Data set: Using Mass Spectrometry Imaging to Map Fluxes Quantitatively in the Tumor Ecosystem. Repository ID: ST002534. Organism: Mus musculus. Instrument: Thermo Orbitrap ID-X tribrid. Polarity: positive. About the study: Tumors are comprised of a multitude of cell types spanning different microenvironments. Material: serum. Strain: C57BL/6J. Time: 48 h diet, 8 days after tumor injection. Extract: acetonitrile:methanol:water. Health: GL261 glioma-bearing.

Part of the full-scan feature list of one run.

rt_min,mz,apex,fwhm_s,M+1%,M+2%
0.62,122.096,1.0e7,12,-,-
0.62,233.915,4.4e5,9,-,-
0.62,235.913,3.6e5,11,-,-
0.62,74.096,3.0e5,8,-,-
0.62,150.091,2.2e5,8,-,-
0.62,123.964,2.2e5,9,-,-
0.66,123.080,3.7e5,8,-,-
0.66,100.076,3.4e5,8,-,-
0.66,91.029,3.0e5,10,-,-
0.66,171.113,2.5e5,10,-,-
0.66,168.069,1.9e5,11,-,-
0.69,585.271,2.3e6,8,33,-
0.69,303.232,1.1e6,8,24,-
0.69,299.139,2.9e5,8,-,-
0.69,327.232,2.0e5,6,-,-
0.72,531.408,2.0e5,8,-,-
0.75,680.480,1.9e6,8,42,10
0.75,663.454,8.5e5,8,50,-
0.75,848.647,3.7e5,14,-,-
0.75,502.316,3.0e5,10,21,-
0.75,485.290,2.1e5,8,-,-
0.75,562.319,2.0e5,8,-,-
0.79,761.580,9.0e6,12,74,59
0.79,758.569,9.0e6,12,71,60
0.79,786.600,8.9e6,12,72,58
0.79,789.610,8.3e6,12,60,43
0.79,764.590,4.8e6,12,-,-
0.79,765.593,4.5e6,12,-,-
0.79,766.597,3.6e6,12,-,-
0.79,809.580,3.4e6,14,66,57
0.79,782.569,3.3e6,12,79,-
0.79,785.582,3.2e6,14,-,-
0.79,784.583,3.1e6,12,-,-
0.79,767.600,2.9e6,12,76,70
0.79,793.624,2.4e6,12,77,68
0.79,813.611,2.3e6,14,73,68
0.79,772.617,2.3e6,12,-,-
0.79,806.569,2.2e6,14,-,-
0.79,808.577,2.2e6,14,-,-
0.79,807.572,2.1e6,14,-,-
0.79,771.614,2.0e6,12,-,-
0.79,770.610,1.9e6,12,-,-
0.79,810.600,1.9e6,14,79,87
0.79,773.621,1.8e6,12,-,-
0.79,774.624,1.5e6,12,78,39
0.79,837.610,1.5e6,12,71,60
0.79,796.634,1.4e6,12,-,-
0.79,813.593,1.4e6,12,82,68
0.79,802.654,1.3e6,12,75,55
0.79,800.647,1.3e6,14,-,-
0.79,801.651,1.2e6,14,-,-
0.79,798.641,1.2e6,12,-,-
0.79,799.644,1.2e6,12,-,-
0.79,797.637,1.2e6,12,-,-
0.79,834.599,9.7e5,12,-,-
0.79,836.606,9.4e5,12,-,-
0.79,835.601,8.7e5,14,-,-
0.79,840.620,8.5e5,12,81,67
0.79,818.609,7.8e5,12,-,-
0.79,819.632,7.3e5,14,70,94
0.79,819.612,7.0e5,12,-,-
0.79,820.616,6.9e5,14,-,-
0.79,824.648,6.1e5,10,75,77
0.79,843.630,5.2e5,12,-,-
0.79,827.658,4.8e5,12,72,60
0.79,794.609,4.8e5,14,64,83
0.79,844.634,4.8e5,12,70,77
0.79,832.583,4.7e5,12,-,-
0.79,822.641,4.7e5,14,-,-
0.79,823.645,4.5e5,12,-,-
0.79,734.569,4.5e5,12,39,18
0.79,797.620,4.3e5,10,51,-
0.79,823.627,4.2e5,14,68,32
0.79,780.554,4.1e5,12,71,-
0.79,833.586,4.0e5,14,-,-
0.79,756.554,4.0e5,12,-,-
0.79,849.651,3.8e5,12,-,-
0.79,757.557,3.5e5,12,-,-
0.79,847.643,3.3e5,14,-,-
0.79,850.654,3.3e5,10,80,62
0.79,772.585,3.0e5,12,57,33
0.79,830.569,2.7e5,10,67,-
0.79,84.621,2.4e5,12,-,-
0.79,84.286,2.2e5,10,-,-
0.79,87.401,2.1e5,8,-,-
0.79,775.595,2.1e5,12,53,33
0.79,853.664,1.9e5,12,44,-
0.79,87.511,1.9e5,10,-,-
0.82,460.269,3.4e6,10,29,4
0.82,473.265,2.2e6,12,29,5
0.82,119.086,2.0e6,14,9,-
0.82,779.649,3.4e5,12,75,51
0.82,87.400,2.7e5,12,-,-
0.82,84.620,2.6e5,12,-,-
0.82,415.199,2.5e5,6,-,-
0.82,84.285,2.4e5,12,-,-
0.82,87.734,2.3e5,12,-,-
0.82,437.193,2.2e5,8,-,-
0.82,458.234,1.9e5,15,-,-
0.82,415.195,1.8e5,10,-,-
0.85,415.211,2.7e7,14,26,3
0.85,432.238,1.4e7,14,25,3
0.85,281.138,9.6e5,14,16,-
0.85,703.575,8.6e5,17,54,25
0.85,135.080,4.9e5,14,-,-
0.85,295.118,3.6e5,12,18,-
0.85,397.201,3.5e5,12,20,-
0.85,91.054,2.9e5,15,-,-
0.85,813.684,2.7e5,12,55,39
0.85,846.442,2.5e5,10,-,-
0.85,701.559,2.2e5,14,55,-
0.88,526.293,2.7e5,16,-,-
0.88,249.206,2.6e5,10,-,-
0.91,242.154,4.7e5,10,17,-
0.91,502.293,4.5e5,14,-,-
0.91,198.185,4.4e5,12,17,-
0.91,529.303,3.1e5,16,39,28
0.95,524.371,1.4e7,14,44,10
0.95,527.381,1.1e7,14,56,6
0.95,544.340,8.3e6,14,-,-
0.95,526.378,6.7e6,14,-,-
0.95,547.350,6.7e6,14,31,17
0.95,571.350,5.2e6,14,46,22
0.95,568.340,5.2e6,14,-,-
0.95,529.388,4.9e6,14,-,-
0.95,522.355,4.8e6,14,-,-
0.95,530.391,4.0e6,14,-,-
0.95,546.346,3.7e6,14,-,-
0.95,531.394,3.5e6,14,-,-
0.95,569.343,3.3e6,14,-,-
0.95,532.398,3.1e6,14,-,-
0.95,570.346,3.0e6,14,-,-
0.95,533.401,2.7e6,14,-,-
0.95,534.404,2.5e6,14,-,-
0.95,538.418,2.1e6,14,-,-
0.95,535.408,2.1e6,14,-,-
0.95,536.411,2.0e6,14,-,-
0.95,540.425,1.9e6,14,-,-
0.95,537.415,1.8e6,14,-,-
0.95,541.428,1.6e6,14,-,-
0.95,549.365,1.1e6,14,31,29
0.95,542.431,1.1e6,14,-,-
0.95,216.196,1.0e6,12,18,-
0.95,546.355,9.2e5,14,-,-
0.95,543.435,8.2e5,14,41,24
0.95,528.376,6.9e5,16,-,-
0.95,478.293,6.7e5,12,43,15
0.95,543.327,5.8e5,14,-,-
0.95,426.358,5.8e5,14,29,-
0.95,531.385,5.4e5,14,-,-
0.95,548.362,5.2e5,14,-,-
0.95,424.342,5.0e5,14,38,-
0.95,513.366,4.6e5,14,39,-
0.95,533.392,4.3e5,12,-,-
0.95,537.405,3.9e5,14,-,-
0.95,184.073,3.5e5,16,-,-
0.95,534.395,3.4e5,16,-,-
0.95,481.303,2.6e5,14,29,-
0.95,503.296,2.5e5,12,-,-
0.95,505.303,2.5e5,14,28,19
0.95,520.361,2.4e5,10,-,-
0.98,520.340,3.8e7,14,50,26
0.98,523.350,2.8e7,14,25,3
0.98,545.343,4.8e6,14,-,-
0.98,525.365,4.5e6,16,32,-
0.98,539.421,1.9e6,14,-,-
0.98,542.323,7.9e5,14,-,-
0.98,510.356,5.3e5,14,54,-
0.98,532.389,4.2e5,14,-,-
0.98,400.342,3.5e5,16,38,-
0.98,538.409,3.0e5,16,-,-
0.98,512.362,2.1e5,14,-,-
0.98,173.408,2.0e5,12,-,-
0.98,398.326,1.8e5,12,-,-
1.01,496.340,2.2e7,14,52,-
1.01,499.350,2.2e7,14,-,-
1.01,500.353,1.3e7,14,-,-
1.01,498.347,1.1e7,14,-,-
1.01,501.357,1.1e7,14,-,-
1.01,502.360,1.0e7,14,-,-
1.01,503.363,9.4e6,14,-,-
1.01,122.096,7.8e6,29,-,-
1.01,504.367,7.2e6,14,-,-
1.01,505.370,6.4e6,14,-,-
1.01,506.373,5.2e6,14,-,-
1.01,510.387,4.6e6,12,-,-
1.01,508.380,4.5e6,14,-,-
1.01,509.383,4.5e6,14,-,-
1.01,507.377,4.5e6,14,-,-
1.01,511.390,4.1e6,14,-,-
1.01,512.393,3.2e6,14,-,-
1.01,513.397,2.9e6,12,42,-
1.01,494.324,1.1e6,12,53,-
1.01,515.404,9.3e5,14,10,-
1.01,518.324,8.2e5,12,51,25
1.01,530.382,5.8e5,12,-,-
1.01,482.361,4.4e5,10,33,-
1.01,535.398,3.9e5,14,-,-
1.01,536.402,3.8e5,14,-,-
1.01,482.324,2.8e5,14,49,-
1.01,485.334,2.5e5,12,31,-
1.01,471.319,2.4e5,10,-,-
1.01,165.112,1.8e5,10,-,-
1.04,239.149,3.4e5,6,-,-
1.04,468.309,3.2e5,10,42,-
1.04,453.344,2.5e5,8,-,-
1.04,370.295,2.3e5,10,-,-
1.04,173.080,1.9e5,6,-,-
1.04,228.159,1.8e5,8,-,-
1.08,195.123,3.5e6,8,-,-
1.08,114.091,3.0e6,8,-,-
1.08,138.091,1.4e6,8,-,-
1.08,227.175,1.3e6,8,17,-
1.08,233.150,1.3e6,6,-,-
1.08,89.060,6.5e5,6,-,-
1.08,124.087,4.6e5,8,-,-
1.08,133.086,2.6e5,6,-,-
1.08,232.191,2.5e5,8,-,-
1.08,106.065,2.3e5,10,-,-
1.11,144.982,5.7e6,12,4,46
1.11,233.915,1.6e6,8,-,-
1.11,235.913,1.3e6,8,-,-
1.11,190.107,4.3e5,6,-,-
1.11,121.966,3.7e5,12,-,-
1.11,128.071,3.4e5,25,-,-
1.11,237.911,2.8e5,8,-,-
1.14,212.095,2.2e6,12,6,4
1.14,171.113,1.4e6,14,7,-
1.14,104.071,3.4e5,16,-,-
1.14,194.085,2.8e5,12,-,-
1.14,150.112,2.1e5,22,-,-
1.32,146.081,3.0e5,31,6,-
1.35,123.055,1.3e6,19,5,-
1.35,153.066,2.7e5,17,8,-
1.35,154.050,2.2e5,17,9,-
1.38,130.086,4.5e5,18,-,-
1.42,168.069,1.9e5,25,-,-
1.45,138.091,8.7e5,12,-,-
1.45,123.080,3.2e5,29,-,-
1.52,122.096,3.2e7,8,-,-
1.59,122.096,6.1e7,6,-,-
1.59,108.081,6.0e5,6,-,-
1.62,122.096,6.3e7,8,0,-
1.62,80.049,4.4e5,26,-,-
1.66,178.123,2.1e5,42,12,-
1.69,122.096,7.6e7,8,0,-
1.69,123.100,7.0e6,12,4,-
1.69,138.091,1.8e6,14,7,-
1.72,520.340,7.7e6,14,50,26
1.72,523.350,5.7e6,14,24,3
1.72,150.091,9.0e5,14,-,-
1.72,512.393,8.3e5,12,-,-
1.72,525.365,7.2e5,18,36,-
1.72,136.112,5.0e5,18,8,-
1.72,518.323,2.3e5,12,55,-
1.72,542.322,2.1e5,16,-,-
1.72,122.092,1.8e5,12,-,-
1.75,499.350,6.0e6,12,-,-
1.75,496.340,6.0e6,12,51,-
1.75,500.353,3.4e6,12,-,-
1.75,498.346,3.0e6,12,-,-
1.75,501.356,2.9e6,12,-,-
1.75,502.360,2.5e6,12,-,-
1.75,503.363,2.5e6,12,-,-
1.75,504.367,2.0e6,12,-,-
1.75,505.370,1.8e6,12,-,-
1.75,506.373,1.4e6,12,-,-
1.75,227.175,1.4e6,12,10,-
1.75,507.377,1.3e6,12,-,-
1.75,508.380,1.2e6,12,-,-
1.75,510.387,1.2e6,12,-,-
1.75,509.383,1.2e6,12,-,-
1.75,511.390,1.1e6,12,-,-
1.75,108.081,8.6e5,12,7,-
1.75,513.397,6.9e5,12,48,-
1.75,80.049,5.0e5,12,6,-
1.75,453.343,3.7e5,14,28,-
1.75,478.293,3.2e5,14,41,17
1.75,121.089,3.2e5,18,-,-
1.75,494.324,2.6e5,10,53,-
1.75,180.138,2.6e5,44,-,-
1.75,515.403,2.5e5,12,-,-
1.75,123.094,2.4e5,16,-,-
1.75,124.076,2.2e5,14,-,-
1.79,122.096,8.1e7,6,0,-
1.79,134.060,5.6e6,6,-,-
1.79,124.087,1.2e6,8,5,2
1.79,218.211,1.2e6,10,11,-
1.79,100.076,7.1e5,24,5,-
1.79,118.065,4.3e5,16,6,-
1.79,133.096,3.6e5,8,-,-
1.79,106.065,2.8e5,6,-,-
1.79,302.215,2.4e5,6,-,-
1.79,152.071,2.4e5,102,8,-
1.82,123.055,4.4e6,8,-,-
1.82,154.050,3.6e6,8,-,-
1.82,148.097,3.4e6,8,-,-
1.82,146.027,7.1e5,6,-,-
1.82,300.199,6.2e5,6,-,-
1.82,112.076,4.7e5,8,-,-
1.82,131.090,3.6e5,8,-,-
1.82,86.060,3.2e5,8,-,-
1.82,168.066,2.6e5,6,-,-
1.85,380.256,3.7e5,8,-,-
1.85,260.186,2.4e5,8,-,-
1.89,220.118,2.3e6,12,8,-
1.92,79.042,3.9e5,136,-,-
1.92,81.045,3.5e5,208,5,-
1.92,242.100,1.9e5,12,11,-
1.99,111.092,2.0e5,14,-,-
2.12,246.170,4.4e5,16,12,-
2.33,141.066,4.3e5,17,7,-
2.33,95.060,1.8e5,21,6,-
2.36,122.096,8.7e6,35,0,-
2.47,144.982,2.3e6,43,-,-
2.51,139.050,4.1e5,15,5,-
2.54,232.154,1.4e6,19,17,22
2.61,114.066,7.1e5,6,-,-
2.61,268.104,4.1e5,15,10,4
2.61,168.069,1.8e5,55,6,-
2.79,114.066,1.6e7,15,0,1
2.86,115.070,9.9e5,17,13,3
2.90,122.096,8.5e6,32,-,-
2.97,126.066,2.6e5,15,-,-
2.97,206.045,2.2e5,13,8,-
3.00,137.046,8.6e5,6,-,-
3.00,166.072,3.9e5,13,-,-
3.00,233.915,2.8e5,79,-,-
3.00,235.913,2.4e5,79,-,-
3.00,198.087,2.3e5,13,13,18
3.04,144.982,2.2e6,19,-,-
3.07,122.096,9.5e6,30,-,-
3.14,122.096,9.0e6,8,0,-
3.18,137.046,2.7e7,15,0,3
3.18,218.139,1.2e6,27,-,-
3.18,219.142,4.3e5,27,-,-
3.18,220.145,2.6e5,23,-,-
3.18,241.155,2.4e5,38,12,-
3.21,138.049,3.0e6,15,-,-
3.21,140.056,2.7e5,17,-,-
3.21,137.049,2.1e5,15,4,19
3.28,159.028,7.0e5,19,9,2
3.28,138.043,3.6e5,21,-,-
3.32,229.155,4.5e5,25,10,-
3.32,273.084,3.7e5,15,-,-
3.35,188.201,7.5e5,15,9,-
3.35,226.082,1.9e5,13,11,-
3.42,137.046,1.7e7,8,-,-
3.42,122.096,6.9e6,19,-,-
3.42,120.081,4.0e6,6,-,-
3.42,202.217,3.8e5,19,11,-
3.46,76.076,3.4e6,8,-,-
3.46,218.133,3.9e5,8,-,-
3.46,104.071,2.9e5,23,-,-
3.49,76.076,4.9e6,8,-,-
3.49,118.065,2.2e6,6,10,1
3.49,121.084,1.3e6,6,-,-
3.49,171.113,5.4e5,36,7,3
3.49,91.054,4.3e5,8,7,-
3.49,233.915,2.7e5,17,4,88
3.49,123.080,2.5e5,38,8,-
3.49,426.218,2.3e5,10,-,-
3.53,76.076,7.0e6,8,-,-
3.53,212.095,8.9e5,119,-,-
3.56,120.081,2.3e7,10,9,-
3.56,166.086,1.9e7,10,0,-
3.56,103.054,3.9e6,12,8,-
3.56,144.102,2.7e5,19,5,-
3.60,76.076,1.2e7,8,5,-
3.60,103.054,3.8e6,13,8,-
3.60,118.065,3.3e6,17,7,1
3.60,167.090,1.9e6,19,3,-
3.60,91.054,6.1e5,15,5,3
3.60,131.049,3.5e5,17,8,-
3.60,149.060,3.2e5,17,7,-
3.60,120.078,1.8e5,8,-,-
3.63,120.081,2.2e7,11,9,-
3.63,76.076,1.4e7,11,5,-
3.63,103.054,3.8e6,8,8,-
3.63,151.144,1.9e6,11,5,-
3.63,102.046,2.6e5,17,8,-
3.67,76.076,1.4e7,13,5,-
3.74,120.081,1.5e7,9,-,-
3.74,76.076,9.3e6,11,-,-
3.74,103.054,2.0e6,13,-,-
3.77,112.051,2.4e6,11,-,-
3.81,120.081,6.6e6,8,-,-
3.81,118.086,4.7e6,6,-,-
3.81,113.054,6.4e5,15,-,-
3.81,114.057,5.2e5,13,-,-
3.81,115.061,4.4e5,15,-,-
3.81,168.069,2.2e5,8,6,-
3.84,112.051,2.4e6,13,-,-
3.84,103.054,1.0e6,8,-,-
3.84,212.095,8.6e5,8,-,-
3.84,130.159,6.4e5,195,-,-
3.84,332.331,1.9e5,77,24,-
3.88,122.096,6.2e6,38,-,-
3.88,262.165,3.8e5,19,12,-
3.88,85.028,2.4e5,8,-,-
